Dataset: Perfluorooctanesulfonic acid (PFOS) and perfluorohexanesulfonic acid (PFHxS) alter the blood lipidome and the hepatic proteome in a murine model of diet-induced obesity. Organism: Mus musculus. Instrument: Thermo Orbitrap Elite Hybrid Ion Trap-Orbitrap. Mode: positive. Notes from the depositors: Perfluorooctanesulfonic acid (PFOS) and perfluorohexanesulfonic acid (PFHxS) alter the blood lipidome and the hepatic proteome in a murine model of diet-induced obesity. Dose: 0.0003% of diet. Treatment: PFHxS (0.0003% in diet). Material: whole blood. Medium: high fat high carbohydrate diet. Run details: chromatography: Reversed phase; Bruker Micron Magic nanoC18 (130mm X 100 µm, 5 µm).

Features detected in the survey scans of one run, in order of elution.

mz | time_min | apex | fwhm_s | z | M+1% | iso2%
549.038 | 36.46 | 1.3e3 | 38 | - | - | -
393.101 | 36.46 | 1.2e3 | 81 | - | - | -
427.089 | 36.46 | 1.0e3 | 18 | - | - | -
397.078 | 36.48 | 8.5e3 | 85 | - | - | -
373.104 | 36.48 | 6.0e3 | 27 | - | - | -
401.055 | 36.48 | 1.6e3 | 21 | - | - | -
365.266 | 36.48 | 1.4e3 | 18 | - | - | -
470.086 | 36.48 | 1.3e3 | 22 | - | - | -
367.332 | 36.53 | 4.0e3 | 11 | - | - | -
795.358 | 36.57 | 1.3e4 | 10 | - | - | -
404.220 | 36.57 | 6.5e3 | 10 | 1 | 20 | -
425.149 | 36.57 | 3.7e3 | 14 | - | - | -
448.218 | 36.70 | 7.9e3 | 12 | - | - | -
431.191 | 36.70 | 4.2e3 | 15 | - | - | -
1151.280 | 36.70 | 1.4e3 | 47 | - | - | -
479.351 | 36.70 | 1.4e3 | 15 | - | - | -
635.128 | 36.73 | 1.6e4 | 205 | 1 | 51 | 30
431.069 | 36.73 | 1.3e4 | 170 | - | - | -
390.275 | 36.73 | 8.3e3 | 12 | - | - | -
709.147 | 36.73 | 5.1e3 | 205 | 1 | 58 | 37
367.209 | 36.73 | 3.7e3 | 14 | - | - | -
417.017 | 36.73 | 2.9e3 | 60 | - | - | -
365.229 | 36.73 | 2.2e3 | 28 | - | - | -
557.172 | 36.73 | 2.0e3 | 81 | - | - | -
377.230 | 36.73 | 1.4e3 | 69 | - | - | -
406.350 | 36.73 | 1.4e3 | 153 | - | - | -
375.214 | 36.73 | 1.4e3 | 72 | - | - | -
567.066 | 36.73 | 1.3e3 | 75 | - | - | -
627.532 | 36.73 | 1.1e3 | 40 | - | - | -
491.086 | 36.73 | 1.1e3 | 45 | - | - | -
389.112 | 36.77 | 1.4e4 | 66 | 1 | 21 | 16
473.040 | 36.77 | 8.2e3 | 54 | 1 | 30 | -
400.248 | 36.77 | 7.7e3 | 13 | 1 | 28 | -
433.047 | 36.77 | 3.1e3 | 287 | - | - | -
475.055 | 36.77 | 2.5e3 | 64 | - | - | -
405.262 | 36.77 | 1.9e3 | 93 | - | - | -
439.088 | 36.77 | 1.9e3 | 84 | - | - | -
398.078 | 36.77 | 1.9e3 | 102 | - | - | -
564.126 | 36.77 | 1.8e3 | 112 | - | - | -
393.210 | 36.77 | 1.4e3 | 50 | - | - | -
659.285 | 36.77 | 1.2e3 | 40 | - | - | -
457.044 | 36.82 | 2.2e3 | 85 | - | - | -
385.292 | 36.82 | 1.7e3 | 179 | - | - | -
469.313 | 36.82 | 1.5e3 | 55 | - | - | -
426.291 | 36.82 | 1.2e3 | 120 | - | - | -
396.976 | 36.82 | 1.1e3 | 57 | - | - | -
499.145 | 36.82 | 1.1e3 | 34 | - | - | -
478.329 | 36.88 | 5.6e3 | 93 | - | - | -
496.339 | 36.88 | 3.7e3 | 147 | 1 | 43 | -
432.068 | 36.88 | 3.4e3 | 229 | - | - | -
387.272 | 36.88 | 3.2e3 | 16 | - | - | -
367.300 | 36.88 | 2.1e3 | 91 | - | - | -
425.110 | 36.88 | 2.1e3 | 91 | - | - | -
441.068 | 36.88 | 1.9e3 | 83 | - | - | -
473.057 | 36.88 | 1.8e3 | 170 | - | - | -
1146.324 | 36.88 | 1.7e3 | 91 | 1 | 111 | 108
381.298 | 36.88 | 1.5e3 | 136 | - | - | -
522.118 | 36.88 | 1.4e3 | 82 | - | - | -
636.421 | 36.88 | 1.3e3 | 179 | - | - | -
493.313 | 36.88 | 1.2e3 | 68 | - | - | -
379.245 | 36.88 | 1.1e3 | 28 | - | - | -
418.016 | 36.88 | 1.0e3 | 55 | - | - | -
417.282 | 36.92 | 1.0e4 | 10 | - | - | -
381.261 | 36.92 | 7.8e3 | 20 | 1 | 23 | -
622.406 | 36.92 | 5.3e3 | 186 | - | - | -
365.284 | 36.92 | 5.2e3 | 91 | - | - | -
461.308 | 36.92 | 3.9e3 | 18 | - | - | -
529.137 | 36.92 | 3.8e3 | 202 | 1 | 39 | -
379.122 | 36.92 | 3.0e3 | 113 | - | - | -
471.097 | 36.92 | 2.7e3 | 197 | - | - | -
360.066 | 36.92 | 1.6e3 | 78 | - | - | -
363.289 | 36.92 | 1.6e3 | 22 | - | - | -
502.328 | 36.92 | 1.3e3 | 182 | - | - | -
1152.280 | 36.92 | 1.3e3 | 41 | 1 | 74 | -
425.128 | 36.92 | 1.3e3 | 49 | - | - | -
503.085 | 36.92 | 1.2e3 | 34 | - | - | -
469.136 | 36.92 | 1.2e3 | 133 | - | - | -
721.591 | 36.92 | 1.0e3 | 30 | - | - | -
784.165 | 36.92 | 9.9e2 | 34 | - | - | -
517.101 | 36.92 | 8.8e2 | 29 | - | - | -
381.280 | 37.00 | 1.7e4 | 116 | 1 | 17 | -
485.360 | 37.00 | 2.4e3 | 170 | - | - | -
402.020 | 37.00 | 2.2e3 | 284 | - | - | -
545.114 | 37.00 | 1.9e3 | 118 | - | - | -
351.215 | 37.00 | 1.2e3 | 69 | - | - | -
621.096 | 37.00 | 9.9e2 | 27 | - | - | -
753.611 | 37.07 | 3.1e3 | 211 | - | - | -
443.334 | 37.07 | 3.0e3 | 83 | - | - | -
570.545 | 37.07 | 2.9e3 | 168 | - | - | -
756.550 | 37.07 | 2.0e3 | 195 | - | - | -
522.354 | 37.07 | 1.9e3 | 124 | - | - | -
427.089 | 37.07 | 1.7e3 | 106 | - | - | -
807.571 | 37.07 | 1.4e3 | 196 | - | - | -
812.540 | 37.07 | 1.4e3 | 187 | - | - | -
393.138 | 37.07 | 1.3e3 | 74 | - | - | -
453.104 | 37.07 | 9.6e2 | 36 | - | - | -
399.058 | 37.11 | 1.1e4 | 76 | - | - | -
706.536 | 37.11 | 3.3e3 | 223 | 1 | 48 | -
759.571 | 37.11 | 3.0e3 | 164 | - | - | -
441.104 | 37.11 | 1.7e3 | 168 | - | - | -
808.566 | 37.11 | 1.6e3 | 139 | - | - | -
650.437 | 37.11 | 1.5e3 | 160 | - | - | -
611.247 | 37.11 | 1.4e3 | 29 | - | - | -
546.487 | 37.11 | 1.3e3 | 165 | - | - | -
387.290 | 37.11 | 1.1e3 | 38 | - | - | -
427.118 | 37.15 | 1.9e4 | 12 | 1 | 24 | -
605.548 | 37.15 | 7.8e3 | 188 | 1 | 45 | -
369.336 | 37.15 | 2.2e3 | 174 | - | - | -
453.209 | 37.15 | 1.9e3 | 24 | - | - | -
703.573 | 37.15 | 1.6e3 | 173 | - | - | -
492.034 | 37.15 | 1.6e3 | 274 | - | - | -
789.618 | 37.15 | 1.5e3 | 163 | - | - | -
455.349 | 37.15 | 1.3e3 | 133 | - | - | -
402.988 | 37.15 | 1.2e3 | 25 | - | - | -
394.301 | 37.15 | 1.2e3 | 26 | - | - | -
366.288 | 37.15 | 1.2e3 | 43 | - | - | -
443.298 | 37.15 | 1.2e3 | 93 | - | - | -
1115.284 | 37.15 | 1.1e3 | 30 | - | - | -
798.562 | 37.15 | 1.1e3 | 158 | - | - | -
471.060 | 37.19 | 8.9e3 | 198 | - | - | -
401.021 | 37.19 | 6.8e3 | 298 | - | - | -
395.099 | 37.19 | 5.7e3 | 149 | 1 | 26 | 26
395.063 | 37.19 | 5.4e3 | 88 | 1 | 21 | -
594.310 | 37.19 | 5.1e3 | 10 | - | - | -
577.284 | 37.19 | 4.6e3 | 10 | - | - | -
399.308 | 37.19 | 3.6e3 | 86 | - | - | -
451.320 | 37.19 | 2.8e3 | 10 | - | - | -
619.096 | 37.19 | 2.7e3 | 203 | 1 | 52 | -
623.409 | 37.19 | 1.9e3 | 250 | - | - | -
423.148 | 37.19 | 1.6e3 | 24 | - | - | -
403.018 | 37.19 | 1.6e3 | 289 | - | - | -
409.329 | 37.19 | 1.5e3 | 79 | - | - | -
395.352 | 37.19 | 1.5e3 | 151 | - | - | -
528.307 | 37.19 | 1.5e3 | 36 | - | - | -
449.287 | 37.19 | 1.4e3 | 128 | - | - | -
609.395 | 37.19 | 1.2e3 | 47 | - | - | -
399.039 | 37.19 | 1.1e3 | 55 | - | - | -
463.302 | 37.19 | 1.1e3 | 24 | - | - | -
420.030 | 37.19 | 9.7e2 | 40 | - | - | -
571.549 | 37.19 | 9.5e2 | 40 | - | - | -
457.117 | 37.19 | 9.4e2 | 32 | - | - | -
782.567 | 37.23 | 1.0e4 | 229 | - | - | -
417.017 | 37.23 | 3.2e3 | 70 | - | - | -
385.274 | 37.23 | 2.7e3 | 36 | - | - | -
473.302 | 37.23 | 2.2e3 | 12 | - | - | -
458.099 | 37.23 | 1.8e3 | 77 | - | - | -
543.099 | 37.23 | 1.6e3 | 240 | - | - | -
780.550 | 37.23 | 1.4e3 | 100 | - | - | -
531.385 | 37.23 | 1.3e3 | 79 | - | - | -
353.268 | 37.23 | 1.2e3 | 34 | - | - | -
483.151 | 37.23 | 1.0e3 | 9 | - | - | -
725.466 | 37.23 | 8.9e2 | 13 | - | - | -
603.533 | 37.27 | 1.6e3 | 229 | - | - | -
772.546 | 37.27 | 1.4e3 | 138 | - | - | -
655.314 | 37.27 | 1.2e3 | 129 | - | - | -
711.125 | 37.27 | 1.0e3 | 30 | - | - | -
365.266 | 37.27 | 9.4e2 | 16 | - | - | -
577.517 | 37.31 | 1.9e3 | 226 | - | - | -
552.020 | 37.31 | 1.5e3 | 22 | - | - | -
385.178 | 37.31 | 1.5e3 | 159 | - | - | -
395.117 | 37.31 | 1.3e3 | 92 | - | - | -
764.196 | 37.31 | 1.1e3 | 39 | - | - | -
355.333 | 37.31 | 1.1e3 | 18 | - | - | -
367.320 | 37.31 | 9.8e2 | 27 | - | - | -
369.261 | 37.33 | 1.0e3 | 8 | - | - | -
407.147 | 37.37 | 1.1e4 | 10 | 1 | 20 | -
480.308 | 37.37 | 2.2e3 | 36 | - | - | -
611.155 | 37.37 | 2.2e3 | 8 | - | - | -
470.082 | 37.37 | 1.5e3 | 84 | - | - | -
391.246 | 37.37 | 1.1e3 | 8 | - | - | -
375.251 | 37.37 | 1.0e3 | 20 | - | - | -
355.531 | 37.37 | 8.9e2 | 17 | - | - | -
804.550 | 37.37 | 8.7e2 | 26 | - | - | -
734.568 | 37.41 | 1.4e4 | 204 | - | - | -
783.570 | 37.41 | 4.9e3 | 204 | - | - | -
754.614 | 37.41 | 1.9e3 | 190 | - | - | -
409.133 | 37.41 | 1.7e3 | 79 | - | - | -
1220.343 | 37.41 | 1.3e3 | 100 | - | - | -
575.411 | 37.41 | 1.1e3 | 36 | - | - | -
763.592 | 37.41 | 1.1e3 | 34 | - | - | -
757.553 | 37.41 | 9.6e2 | 51 | - | - | -
372.310 | 37.44 | 3.4e3 | 40 | - | - | -
774.599 | 37.44 | 1.7e3 | 226 | - | - | -
360.066 | 37.44 | 1.5e3 | 17 | - | - | -
374.326 | 37.44 | 1.0e3 | 12 | - | - | -
375.102 | 37.44 | 8.9e2 | 16 | - | - | -
501.107 | 37.44 | 8.7e2 | 14 | - | - | -
454.292 | 37.50 | 3.9e3 | 40 | - | - | -
747.607 | 37.50 | 2.5e3 | 206 | - | - | -
415.222 | 37.50 | 1.4e3 | 21 | - | - | -
809.586 | 37.50 | 1.2e3 | 106 | - | - | -
558.318 | 37.50 | 9.4e2 | 28 | - | - | -
353.041 | 37.55 | 6.0e3 | 26 | - | - | -
369.145 | 37.55 | 2.2e3 | 13 | - | - | -
399.046 | 37.55 | 1.8e3 | 98 | - | - | -
402.988 | 37.55 | 1.5e3 | 27 | - | - | -
467.032 | 37.55 | 1.3e3 | 22 | - | - | -
433.232 | 37.55 | 1.3e3 | 16 | - | - | -
369.012 | 37.55 | 1.0e3 | 16 | - | - | -
620.289 | 37.59 | 1.4e4 | 10 | 1 | 34 | -
